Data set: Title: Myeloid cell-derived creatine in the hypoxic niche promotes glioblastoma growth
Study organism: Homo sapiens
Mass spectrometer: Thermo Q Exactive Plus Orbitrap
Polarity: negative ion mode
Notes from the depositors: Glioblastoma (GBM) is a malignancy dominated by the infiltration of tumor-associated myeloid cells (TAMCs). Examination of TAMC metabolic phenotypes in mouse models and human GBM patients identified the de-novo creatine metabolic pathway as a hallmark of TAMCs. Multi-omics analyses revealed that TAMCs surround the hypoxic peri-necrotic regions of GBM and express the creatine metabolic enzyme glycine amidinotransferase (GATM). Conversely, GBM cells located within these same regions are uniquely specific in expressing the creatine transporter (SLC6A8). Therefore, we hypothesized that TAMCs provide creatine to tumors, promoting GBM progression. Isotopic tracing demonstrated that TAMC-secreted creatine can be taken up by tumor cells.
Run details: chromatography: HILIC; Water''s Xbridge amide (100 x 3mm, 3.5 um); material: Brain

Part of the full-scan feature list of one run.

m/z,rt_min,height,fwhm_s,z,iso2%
260.0775,11.53,1.2e5,23,-,-
88.0432,11.53,9.9e4,37,-,-
303.0486,11.53,9.7e4,37,-,-
272.0891,11.53,8.3e4,10,-,-
174.9547,11.53,8.0e4,16,-,-
268.9013,11.53,8.0e4,25,-,-
187.1088,11.53,6.6e4,16,-,-
116.0377,11.53,6.6e4,33,-,-
187.1339,11.53,5.8e4,18,-,-
196.9840,11.53,5.5e4,29,-,-
140.9861,11.57,4.8e5,56,-,-
130.0509,11.57,3.1e5,100,-,-
339.1426,11.57,2.4e5,10,-,-
575.2326,11.57,2.2e5,14,-,-
165.0404,11.57,1.7e5,39,-,-
577.2798,11.57,1.5e5,16,-,-
304.0618,11.57,1.5e5,17,-,-
157.0505,11.57,1.2e5,41,-,-
236.0776,11.57,1.2e5,37,-,-
110.0246,11.57,9.5e4,39,-,-
300.0677,11.57,9.3e4,31,-,-
120.0164,11.57,8.0e4,23,-,-
283.0284,11.57,7.2e4,27,-,-
83.0250,11.60,7.4e5,47,-,-
172.9578,11.60,6.3e5,39,-,-
94.9805,11.60,3.1e5,45,-,-
84.9906,11.60,1.8e5,35,-,-
176.8433,11.60,1.3e5,29,-,-
275.0359,11.60,1.3e5,16,-,-
138.0026,11.60,1.2e5,35,-,-
136.8629,11.60,1.1e5,16,-,-
96.0090,11.60,8.2e4,33,-,-
116.0253,11.60,7.8e4,39,-,-
112.0039,11.60,7.2e4,35,-,-
155.0462,11.60,7.1e4,31,-,-
158.9117,11.63,4.2e5,47,-,-
132.8678,11.63,3.0e5,33,-,-
232.9789,11.63,2.5e5,37,-,-
110.0076,11.63,2.3e5,41,-,-
201.1245,11.63,2.0e5,18,-,-
